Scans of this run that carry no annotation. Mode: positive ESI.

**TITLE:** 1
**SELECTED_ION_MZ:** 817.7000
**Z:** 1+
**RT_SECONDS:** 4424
M/Z, Relative
800.8121, 5
799.8563, 36
798.9250, 15
781.9403, 3
757.8466, 4
632.7384, 3
186.0395, 5
185.0159, 19
183.9652, 100

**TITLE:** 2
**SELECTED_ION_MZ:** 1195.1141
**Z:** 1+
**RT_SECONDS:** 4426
M/Z, Relative
1178.2036, 100
1177.2915, 19
1176.3390, 12
1159.3346, 3
1134.7107, 3
1096.0438, 7
1028.1206, 4
1022.2168, 5
891.9592, 5
823.9175, 3
749.8246, 4
681.7118, 4
613.7355, 5
545.6669, 4
531.5728, 4
483.5663, 4
463.5491, 5
435.4731, 4
415.4351, 3
407.4667, 4
313.3217, 4

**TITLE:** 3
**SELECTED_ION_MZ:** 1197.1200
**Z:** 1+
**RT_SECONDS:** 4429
M/Z, Relative
1180.2603, 100
1179.3418, 98
1178.3812, 15
1162.2653, 4
1098.4586, 4
1097.2817, 4
1070.1593, 4
1024.1875, 4
1023.2958, 4
955.0282, 4
941.0220, 4
940.0264, 6
919.1052, 6
818.9669, 5
756.9216, 5
750.8602, 4
722.9212, 4
682.8347, 5
613.9412, 4
546.6351, 6
484.6605, 4
463.5430, 7
421.6884, 4
347.0818, 5
327.3643, 4
287.3340, 4
271.2232, 4
257.2992, 5

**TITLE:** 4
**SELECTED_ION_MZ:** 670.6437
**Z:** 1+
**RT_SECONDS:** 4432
M/Z, Relative
654.7614, 7
653.5680, 47
652.5612, 100
635.6274, 14
634.5929, 12
626.6320, 6
625.4663, 30
612.5721, 21
610.6513, 11
607.4629, 22
597.4427, 6
594.4955, 9
577.6226, 7
572.5309, 7
571.3984, 8
553.4573, 7
551.6700, 9
541.3386, 8
539.5070, 8
535.5951, 7
523.6339, 8
483.5432, 10
482.4733, 10
467.3547, 8
435.3731, 7
397.4698, 12
387.2629, 9
339.1596, 11

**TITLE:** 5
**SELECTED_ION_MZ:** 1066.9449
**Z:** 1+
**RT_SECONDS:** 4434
M/Z, Relative
1050.0243, 100
1049.1973, 78
1048.2869, 21
1032.0824, 8
1031.1025, 5
1025.0972, 5
1021.2338, 4
1009.3785, 5
1008.0969, 3
1007.0730, 11
1006.1527, 4
1005.1753, 4
994.9888, 3
810.7664, 5
793.7726, 5
773.8323, 3
767.7987, 10
765.8506, 16
745.7797, 32
743.7026, 6
720.7056, 4
719.8314, 8
717.7332, 29
715.7495, 5
691.6887, 10
681.6753, 11
653.7411, 14
339.2361, 4

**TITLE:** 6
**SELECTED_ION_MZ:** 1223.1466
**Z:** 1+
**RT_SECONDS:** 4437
M/Z, Relative
1145.2466, 9
970.7576, 100
969.7604, 23
913.7675, 11
898.1090, 10
801.2867, 11
718.4814, 26
651.6915, 11
635.1514, 12
535.9391, 11
523.7488, 12
435.2978, 10
421.9682, 10
344.4040, 12
330.6854, 11
323.0219, 18
316.3097, 10
315.3477, 10
243.9679, 11
219.0120, 9
193.8596, 8
166.8163, 10
140.9305, 9
98.0888, 9

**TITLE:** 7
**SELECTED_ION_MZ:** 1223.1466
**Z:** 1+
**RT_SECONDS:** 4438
M/Z, Relative
1206.2976, 12
1205.3661, 100
1192.8378, 6
1188.3665, 6
1187.3126, 10
1181.3595, 9
1180.4381, 6
1165.7172, 16
1164.5919, 12
1163.4152, 25
1161.4974, 7
1139.6737, 5
1135.5859, 6
1121.1869, 5
1087.2301, 6
1061.2244, 7
1011.8927, 5
1010.2023, 5
971.9957, 24
970.8306, 25
969.9912, 20
966.8260, 13
940.9557, 18
701.5081, 6
618.6083, 5
614.4337, 5
590.5438, 6
565.9288, 5

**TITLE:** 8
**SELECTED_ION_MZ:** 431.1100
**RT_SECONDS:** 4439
M/Z, Relative
361.0244, 6
343.0139, 5
320.9176, 7
318.9204, 4
210.9489, 19
208.9517, 41
98.9837, 100

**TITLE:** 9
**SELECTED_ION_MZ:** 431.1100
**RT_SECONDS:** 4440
M/Z, Relative
414.3052, 4
413.2996, 26
395.3250, 3
386.3024, 3
385.2995, 4
373.3221, 3
371.2604, 8
367.2476, 4
343.0325, 17
342.0232, 3
321.9084, 6
320.8999, 97
318.9685, 45
283.2291, 3
237.8560, 5
237.0476, 100
210.9239, 5
208.9142, 14

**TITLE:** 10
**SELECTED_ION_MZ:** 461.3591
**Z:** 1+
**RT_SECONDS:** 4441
M/Z, Relative
443.3553, 21
405.3103, 4
321.2183, 28
307.2236, 36
303.1169, 85
289.1325, 100
155.1198, 51
148.9763, 9
141.1017, 67
113.1497, 6
99.0596, 29

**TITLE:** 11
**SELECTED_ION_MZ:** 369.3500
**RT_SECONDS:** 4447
M/Z, Relative
352.2457, 25
351.2877, 100
327.1467, 30
313.2122, 18
309.1957, 38
299.2579, 17
287.2310, 67
281.0303, 33
273.3249, 46
259.2100, 56
257.1591, 63
247.2264, 22
243.1817, 78
233.1686, 70
229.1321, 31
219.2291, 29
217.1432, 24
215.1385, 32
205.1184, 26
203.1351, 41
189.1888, 41
179.0328, 26
175.1508, 38
163.0721, 19
161.0773, 51
149.0534, 24
147.0453, 46
135.0730, 44

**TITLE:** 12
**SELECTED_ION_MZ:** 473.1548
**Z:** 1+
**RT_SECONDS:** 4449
M/Z, Relative
417.2173, 5
361.1522, 4
237.0812, 37
195.0345, 100
116.9672, 18
103.0747, 4

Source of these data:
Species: Mus musculus
Acquired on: LTQ Orbitrap Velos
Time: 7 days
Material: lung
Method: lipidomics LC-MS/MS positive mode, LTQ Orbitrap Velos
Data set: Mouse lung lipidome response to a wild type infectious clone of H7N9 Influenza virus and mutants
